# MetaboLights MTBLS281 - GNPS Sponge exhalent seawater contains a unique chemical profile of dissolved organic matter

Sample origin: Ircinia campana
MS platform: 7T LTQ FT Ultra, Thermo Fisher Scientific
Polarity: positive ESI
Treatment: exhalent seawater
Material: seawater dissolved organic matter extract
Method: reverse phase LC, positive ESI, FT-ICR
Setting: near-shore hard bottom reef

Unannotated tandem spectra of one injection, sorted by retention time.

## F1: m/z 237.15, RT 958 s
{"mass_to_charge": [219.0697, 191.0973, 164.9555, 176.9919, 195.0615, 209.0270, 201.2380, 193.0158, 163.0931, 147.1514],
 "y": [999, 141, 135, 89, 89, 62, 51, 49, 48, 47]}

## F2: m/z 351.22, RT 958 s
{"mass_to_charge": [333.0928, 315.0823, 291.1383, 305.0732, 251.1059, 334.0944, 287.2405, 306.1197],
 "y": [999, 166, 125, 119, 94, 78, 51, 47]}

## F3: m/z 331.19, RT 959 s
{"mass_to_charge": [313.0936, 295.1638, 285.0763, 267.0857, 271.2687, 287.0584, 314.1017, 253.1389, 303.0653, 250.9934, 299.0865],
 "y": [999, 223, 212, 99, 88, 71, 60, 55, 50, 46, 45]}

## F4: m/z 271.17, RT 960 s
{"mass_to_charge": [253.0906, 235.1174, 149.0227, 201.1513, 181.1546, 225.0044, 203.2357, 229.1353, 243.1558, 146.9575],
 "y": [999, 140, 112, 98, 80, 77, 77, 67, 58, 56]}

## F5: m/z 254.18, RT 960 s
{"mass_to_charge": [236.0620, 237.0789, 162.0438, 147.9989, 218.0930, 87.9565, 102.0758, 179.9394, 176.0252, 211.9743, 164.0227, 208.2003, 129.9799, 226.0790, 170.0259, 194.0544, 150.1030, 204.1839, 235.2060, 116.1438, 212.8213],
 "y": [999, 175, 151, 146, 140, 132, 119, 119, 97, 94, 88, 82, 79, 77, 75, 60, 57, 49, 45, 44, 41]}

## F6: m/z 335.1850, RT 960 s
{"mass_to_charge": [317.1300, 299.1623, 289.1745, 281.1137, 306.9842, 318.0772, 275.1763, 271.1546, 253.1920, 277.0583],
 "y": [999, 295, 183, 69, 66, 65, 52, 52, 48, 40]}

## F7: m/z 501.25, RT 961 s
{"mass_to_charge": [483.1065, 465.0486, 455.2041, 437.1507, 484.1816, 457.2926, 373.1484, 439.1721, 466.1019, 447.1326],
 "y": [999, 149, 103, 95, 89, 86, 63, 62, 51, 46]}

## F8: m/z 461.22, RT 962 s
{"mass_to_charge": [443.1001, 424.9872, 442.5077, 333.1069, 415.1221, 444.0868, 417.0352, 397.2692, 399.2338, 429.1352, 452.4552, 396.7104, 401.1915, 407.1071],
 "y": [999, 262, 223, 123, 121, 88, 78, 67, 60, 47, 44, 42, 40, 40]}

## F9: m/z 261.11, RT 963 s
{"mass_to_charge": [243.1025, 201.0440, 215.0627, 219.0423, 261.1069, 233.0291, 205.0577, 173.0939, 156.1169, 225.2275, 191.0311, 186.9502, 242.0240, 161.0177, 217.0516, 193.1295, 177.1787, 139.0359, 203.1177, 218.2133, 157.1459, 244.1226, 147.0243, 231.1962, 197.1685],
 "y": [999, 403, 230, 205, 186, 176, 163, 115, 96, 93, 90, 83, 73, 71, 69, 65, 63, 61, 59, 55, 52, 52, 49, 46, 41]}

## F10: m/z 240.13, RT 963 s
{"mass_to_charge": [164.0182, 222.0280, 163.0987, 222.9768, 180.1014, 198.1217, 195.1345, 212.1120, 194.1095],
 "y": [999, 454, 319, 100, 59, 56, 53, 44, 42]}

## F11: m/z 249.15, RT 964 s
{"mass_to_charge": [230.9628, 203.0723, 189.1213, 221.1544, 207.2149, 193.0535, 213.0788, 205.0833, 187.1145, 175.0160, 232.0912, 191.1407],
 "y": [999, 180, 150, 86, 78, 72, 71, 64, 52, 51, 41, 41]}

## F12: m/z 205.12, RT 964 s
{"mass_to_charge": [163.0117, 187.0738, 144.9503, 158.9646, 94.9790, 177.0132, 108.9322, 135.0525, 148.9718, 97.0281, 161.0866, 87.0102],
 "y": [999, 924, 240, 224, 183, 179, 94, 88, 73, 66, 63, 51]}

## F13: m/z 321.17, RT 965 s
{"mass_to_charge": [303.0653, 285.1155, 275.0755, 260.9600, 257.1422, 243.2030, 259.2084, 263.1877, 279.0428, 293.0008],
 "y": [999, 179, 145, 73, 63, 63, 52, 49, 46, 44]}

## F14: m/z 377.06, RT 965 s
{"mass_to_charge": [359.1335, 358.1462, 341.0628, 231.0027, 331.0772, 249.0867, 317.0242, 333.0927, 232.0574, 161.0869, 313.1517, 250.1849, 349.0189, 299.2630, 340.1512, 323.2260],
 "y": [999, 237, 209, 180, 138, 110, 94, 67, 61, 55, 55, 53, 51, 46, 42, 41]}

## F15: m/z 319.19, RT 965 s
{"mass_to_charge": [301.1446, 283.1064, 269.1678, 273.1636, 255.2227, 225.0203, 259.1719],
 "y": [999, 243, 142, 112, 50, 49, 44]}

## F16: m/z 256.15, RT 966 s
{"mass_to_charge": [238.0430, 238.9954, 228.0410, 210.0122, 214.0119, 227.2505, 220.0593, 198.0858, 196.0075, 179.9729, 236.9505, 102.0276, 197.0959, 168.0064],
 "y": [999, 419, 173, 151, 67, 62, 62, 59, 56, 49, 48, 43, 41, 40]}

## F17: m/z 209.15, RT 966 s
{"mass_to_charge": [191.0020, 148.9990, 167.0052, 163.0379, 173.0819, 181.1420, 150.9773],
 "y": [999, 128, 101, 87, 57, 55, 47]}

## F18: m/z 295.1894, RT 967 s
{"mass_to_charge": [277.0748, 249.1132, 259.1538, 235.1187, 267.1053, 278.1943, 237.1800, 253.0592],
 "y": [999, 173, 152, 100, 83, 64, 47, 44]}

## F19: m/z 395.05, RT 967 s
{"mass_to_charge": [376.9952, 376.2858, 249.1295, 267.0224, 359.0918, 349.3562, 378.0300, 335.2083, 250.0161, 362.9908],
 "y": [999, 205, 174, 156, 131, 122, 107, 58, 44, 42]}

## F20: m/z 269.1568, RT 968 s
{"mass_to_charge": [251.0783, 201.0977, 219.1565, 233.0948, 217.2479, 192.9783, 199.0553, 223.0544, 175.0462, 179.0085],
 "y": [999, 326, 119, 111, 72, 59, 58, 46, 44, 41]}

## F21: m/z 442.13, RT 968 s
{"mass_to_charge": [379.0094, 424.0834, 423.1676, 397.0143, 425.0561, 396.1838, 397.9795, 405.1808, 378.1789, 406.1856, 395.2155, 382.0538, 399.1902, 414.0637, 287.1386],
 "y": [999, 485, 432, 349, 209, 120, 83, 83, 81, 72, 60, 52, 50, 48, 41]}

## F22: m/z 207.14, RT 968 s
{"mass_to_charge": [189.0662, 165.0052, 160.9719, 149.0370, 179.0159, 151.0060, 147.0699, 171.0261, 190.1583, 162.9646, 123.0814, 137.1224, 111.0421],
 "y": [999, 297, 134, 121, 117, 88, 70, 65, 60, 57, 51, 41, 40]}

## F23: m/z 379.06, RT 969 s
{"mass_to_charge": [361.0675, 251.1111, 360.0745, 329.0669, 333.0310, 233.0778, 201.1340, 343.2192, 362.1117, 202.1279, 252.1152, 314.2053, 346.9341, 337.1150, 335.0477, 233.8842, 334.2384, 342.0940, 315.2364, 303.0311],
 "y": [999, 359, 276, 220, 189, 112, 108, 105, 99, 72, 66, 62, 59, 53, 52, 51, 50, 48, 46, 42]}

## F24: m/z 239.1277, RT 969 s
{"mass_to_charge": [162.9891, 220.9863, 203.2423, 211.1058, 197.1674, 178.9569, 181.0466, 116.9956, 193.0016],
 "y": [999, 641, 77, 70, 63, 57, 49, 48, 43]}

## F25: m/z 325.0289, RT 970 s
{"mass_to_charge": [268.1488, 307.0244, 269.1344, 306.1819],
 "y": [999, 376, 216, 46]}

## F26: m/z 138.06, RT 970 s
{"mass_to_charge": [96.0240, 96.8809, 120.1426, 110.0005, 121.0652, 123.1182],
 "y": [999, 942, 496, 274, 148, 77]}

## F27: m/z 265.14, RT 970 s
{"mass_to_charge": [247.0637, 219.1280, 190.9907, 205.0761, 176.9174, 229.0365, 236.9534, 221.1322, 206.9752, 223.1101],
 "y": [999, 700, 322, 146, 106, 98, 76, 60, 54, 43]}

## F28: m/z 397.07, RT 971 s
{"mass_to_charge": [378.9990, 250.9995, 189.0631, 252.0496, 378.0912, 351.0546, 361.1162],
 "y": [999, 356, 127, 79, 60, 59, 53]}

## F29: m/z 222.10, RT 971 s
{"mass_to_charge": [204.0714, 147.9763, 130.0447, 203.1371, 115.9947, 180.0712, 194.0108, 204.9278, 176.0802, 177.9371, 193.2095, 162.0082, 187.1020, 101.9605, 98.0517, 177.1879, 179.0691, 180.9903, 162.9749, 206.2307, 174.9385, 144.0973],
 "y": [999, 793, 185, 170, 162, 156, 106, 99, 98, 91, 89, 88, 79, 66, 56, 55, 51, 51, 51, 44, 42, 41]}

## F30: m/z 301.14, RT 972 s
{"mass_to_charge": [283.0886, 255.1298, 240.9898, 265.1540, 273.1888, 257.1221, 243.0037, 282.1357, 284.1371, 269.0432, 258.9995, 247.1361, 258.2068, 245.2207],
 "y": [999, 228, 143, 131, 123, 90, 86, 83, 78, 76, 71, 58, 44, 40]}
